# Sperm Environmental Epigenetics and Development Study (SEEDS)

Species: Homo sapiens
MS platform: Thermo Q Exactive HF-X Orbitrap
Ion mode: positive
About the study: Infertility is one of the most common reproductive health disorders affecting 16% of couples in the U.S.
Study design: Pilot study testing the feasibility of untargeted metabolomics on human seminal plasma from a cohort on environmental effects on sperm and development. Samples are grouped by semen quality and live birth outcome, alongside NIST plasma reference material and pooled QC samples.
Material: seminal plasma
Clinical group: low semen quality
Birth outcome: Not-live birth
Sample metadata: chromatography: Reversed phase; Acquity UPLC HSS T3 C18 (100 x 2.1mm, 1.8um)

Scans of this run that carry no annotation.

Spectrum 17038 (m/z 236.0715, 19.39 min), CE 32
mass: [51.9404,67.9352,83.9297,86.0969,90.9764,104.9478,105.0334,106.9434,106.9637,107.9616,108.9592,118.9430,121.9775,125.9712,127.9674,130.9437,146.0122,174.0061,175.9974,176.0224,181.9256,189.9571,190.0373,193.9996,207.9707,208.0501,221.9516,222.0282]
i: [19.6,7.6,18.1,7.4,10.0,13.7,13.5,11.4,22.3,100.0,28.8,7.4,10.3,37.8,14.1,11.0,7.9,84.0,21.9,37.9,11.9,7.8,9.3,13.5,15.1,15.3,18.2,10.1]

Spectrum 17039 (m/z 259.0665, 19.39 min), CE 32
mass: [51.9406,58.0656,67.9354,83.9304,84.9379,117.9345,131.0007,144.9595,167.0183,170.1189,182.9614,183.0159,185.0300,197.0292,201.0257,201.8651,202.8744,203.8809,212.9743,213.0297,215.0400,215.0871,218.8680,219.8757,220.8845,227.0508,231.0389,245.0508]
i: [5.1,2.5,7.8,3.1,2.8,2.6,2.6,4.2,9.5,4.8,3.3,6.0,31.1,15.0,8.3,13.0,3.2,4.7,4.0,4.4,92.4,4.0,26.7,19.3,7.1,7.2,5.5,100.0]

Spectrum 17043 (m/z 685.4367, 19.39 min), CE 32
mass: [76.1539,184.0740,528.0917,685.4355]
i: [3.5,2.1,0.9,100.0]

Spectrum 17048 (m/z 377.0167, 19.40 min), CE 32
mass: [90.9763,201.8675,202.8734,203.8800,218.8686,220.8833,257.9278,260.9313,278.9430,296.9519,314.9637,316.9611,321.3775,325.3877,328.4028,331.3938,337.4077,339.4058,340.4034,346.9185,347.4117,348.4099,348.8309,348.9150,349.4080,349.9058,356.4138,358.4131]
i: [13.3,10.3,19.0,8.8,13.7,8.3,9.1,10.6,18.9,33.1,10.8,15.9,23.4,8.6,22.0,10.0,16.7,10.6,34.2,8.7,8.1,29.0,13.0,10.4,100.0,10.9,16.6,24.6]

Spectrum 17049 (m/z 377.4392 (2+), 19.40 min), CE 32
mass: [90.9773,202.8733,218.8700,260.9308,278.9409,296.9538,310.9722,314.9644,316.8819,316.9604,321.3755,321.8719,328.3982,328.9026,331.4002,337.4102,340.4021,340.9068,347.4128,347.9137,348.8316,348.9142,349.4075,349.9085,356.4188,356.9167,358.4138,358.9149]
i: [8.9,11.2,8.6,7.1,15.2,22.4,8.4,8.1,8.5,14.2,10.6,9.4,24.1,13.4,11.3,10.0,42.9,20.0,10.0,8.9,12.5,12.9,100.0,63.2,26.5,12.2,27.3,15.3]

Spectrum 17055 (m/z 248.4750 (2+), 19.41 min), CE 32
mass: [96.9380,115.0754,116.9842,128.9639,146.9743,147.9913,152.9862,159.0654,170.9967,186.0063,188.0219,189.0074,202.0362,216.0181,217.0069,218.8699,220.0423,220.4445,220.9455,227.4510,227.9530,229.4506,233.1529,234.0294,234.4610,236.4575,289.9190,302.8033]
i: [19.2,14.2,13.5,11.8,43.2,31.3,16.5,43.7,12.2,23.2,66.2,27.3,12.5,12.6,13.7,15.9,14.7,37.0,14.0,100.0,31.3,23.0,17.5,32.1,12.8,48.1,17.8,12.2]

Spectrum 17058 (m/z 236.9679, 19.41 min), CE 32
mass: [60.9377,71.0494,73.0468,76.9330,93.9355,94.9438,106.9437,108.9593,116.9829,118.9416,120.9596,122.9752,126.9701,132.9780,146.9941,148.9717,150.9898,158.9931,160.9743,161.0093,177.0027,189.0096,191.0195,205.0032,207.0669,209.0325,222.9534,223.0637]
i: [6.0,19.5,8.4,11.8,8.9,9.6,48.0,100.0,4.8,4.8,10.4,8.0,10.0,5.2,4.9,9.6,9.4,5.4,5.6,6.8,5.9,6.7,14.9,8.6,7.2,10.0,17.9,36.9]

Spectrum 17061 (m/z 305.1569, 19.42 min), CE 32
mass: [51.9403,67.9350,84.9377,102.9481,184.8617,185.8707,201.8655,202.8734,203.8803,204.8812,216.8889,217.8577,218.8682,219.8749,220.8839,221.8846,230.8666,232.8840,234.8991,236.8783,242.9053,258.8428,272.9487,276.8496,277.8496,290.9621,291.9640,305.1580]
i: [11.4,19.9,6.3,4.2,4.2,2.8,23.9,53.9,17.0,2.8,8.7,5.9,57.7,21.3,80.7,8.3,6.4,4.4,13.0,3.3,11.0,2.7,3.8,6.3,5.1,23.0,2.8,100.0]

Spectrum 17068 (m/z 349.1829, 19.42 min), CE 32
mass: [57.9349,64.9776,80.9482,82.9434,139.0147,199.8715,200.8796,214.8979,216.8736,217.8821,218.8898,268.9947,272.9826,302.9471,320.9601,338.9632,349.1829]
i: [1.0,1.1,1.8,1.3,2.1,1.0,6.3,1.0,6.1,1.5,6.5,1.1,6.3,7.5,10.1,1.0,100.0]

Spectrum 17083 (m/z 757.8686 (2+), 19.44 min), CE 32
mass: [184.0736,291.8068,303.8066,307.8004,372.7160,380.7304,397.9083,405.8767,435.9238,437.9255,439.9168,453.9272,564.8539,582.8727,584.9028,594.8956,595.8980,596.8988,597.8984,598.8911,599.8930,612.9055,743.8740,755.8594,757.8632,771.8715,916.8413,917.8339]
i: [31.2,12.4,11.0,9.0,8.7,7.7,7.8,16.6,12.5,8.9,34.8,14.0,8.8,7.8,17.1,25.4,7.8,31.1,11.0,100.0,23.2,35.7,10.5,10.6,66.0,12.2,33.9,11.8]

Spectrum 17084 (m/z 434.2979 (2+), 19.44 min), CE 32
mass: [67.0542,69.0699,71.0864,72.5028,80.9481,81.0709,86.0961,90.9774,95.0858,125.0004,151.0099,158.9664,184.0361,184.0735,185.0785,237.0803,256.0056,259.0022,262.2539,262.3138,264.2688,368.8400,369.3413,424.7947,425.2902,425.7925,666.5176]
i: [3.7,3.1,1.7,1.9,4.7,2.6,12.1,3.0,2.5,5.7,1.9,2.5,4.4,100.0,3.9,5.0,6.1,5.6,8.2,1.9,8.2,2.8,2.4,22.9,10.1,27.5,3.6]

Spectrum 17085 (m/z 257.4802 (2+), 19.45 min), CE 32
mass: [67.9348,80.9478,82.9445,125.0268,140.0692,144.9593,166.9461,179.0013,180.9609,182.9412,194.9769,196.9561,197.9576,199.8781,200.8953,202.8870,203.8821,210.9715,214.9700,216.8851,217.8851,218.8829,219.8819,224.9886,227.4528,228.9832,236.4573,242.9995]
i: [11.0,18.8,7.5,39.7,7.0,6.8,14.0,6.6,64.6,13.1,36.8,60.5,10.5,9.3,9.7,31.9,10.0,100.0,10.7,9.3,19.4,26.5,12.5,25.0,14.2,8.4,7.4,16.5]

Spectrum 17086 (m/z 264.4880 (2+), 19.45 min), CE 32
mass: [57.9352,74.9375,96.9379,106.9590,114.9484,128.9642,135.9708,146.9744,208.8821,209.8775,210.8765,218.4465,218.8700,218.9512,220.4438,220.9433,227.4516,227.9519,229.4497,234.4595,234.9598,236.4569,236.9563,241.8591,243.4648,243.9650,271.9075,289.9182]
i: [4.8,6.1,9.5,4.2,3.9,9.1,6.0,18.1,5.1,7.5,5.5,7.4,4.7,4.5,22.2,7.0,100.0,30.8,12.8,43.8,12.4,43.0,12.1,5.3,17.2,5.6,4.7,16.7]

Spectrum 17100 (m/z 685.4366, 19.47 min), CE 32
mass: [80.9486,184.0753,328.8048,505.4958,642.4197,648.6190,667.5446,670.4022,685.4352]
i: [1.0,2.0,0.8,0.7,0.8,0.8,0.8,1.0,100.0]

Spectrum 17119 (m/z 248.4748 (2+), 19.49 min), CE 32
mass: [96.9375,99.0437,115.0754,146.9744,147.9904,152.9861,159.0658,170.9977,186.0063,188.0232,189.0074,193.9974,203.8774,216.0199,220.0421,220.4438,220.9463,227.4523,227.9522,229.4503,233.1541,234.0283,234.4590,235.0100,236.4553,236.9552,241.8620,289.9188]
i: [18.7,19.1,13.4,33.7,33.2,14.5,51.1,12.1,24.4,68.7,30.4,12.0,11.3,17.9,15.3,46.8,13.7,100.0,23.3,23.1,20.3,31.4,12.3,13.2,47.4,17.9,13.4,31.6]

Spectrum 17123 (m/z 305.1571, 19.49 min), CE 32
mass: [51.9403,67.9350,84.9375,102.9481,184.8622,185.8712,200.8577,201.8661,202.8734,203.8791,216.8902,217.8575,218.8681,219.8741,220.8839,221.8842,230.8670,232.8824,234.8991,242.9052,258.8419,259.8425,272.9503,276.8506,277.8502,290.9630,291.9642,305.1581]
i: [9.9,18.6,7.6,3.7,4.4,3.7,3.9,24.1,66.7,17.2,10.2,5.9,63.9,18.4,67.6,7.0,7.9,4.0,9.8,11.7,3.2,3.3,7.5,6.5,4.1,24.3,3.4,100.0]

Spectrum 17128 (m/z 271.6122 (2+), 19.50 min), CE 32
mass: [64.9775,80.9476,82.9453,108.9410,110.9566,122.9571,124.9729,182.8859,198.8813,199.8859,200.8985,201.8906,202.8920,214.9139,215.9127,216.8799,217.8878,218.8902,224.9492,228.9344,229.9382,234.4576,238.9661,242.9084,242.9596,243.9039,244.8878,256.9765]
i: [12.6,21.6,12.9,32.5,74.1,12.5,20.1,12.9,35.9,40.5,67.7,40.5,27.3,77.3,13.7,58.8,36.1,100.0,88.8,29.3,12.6,23.1,26.8,14.0,54.8,17.5,15.3,25.9]
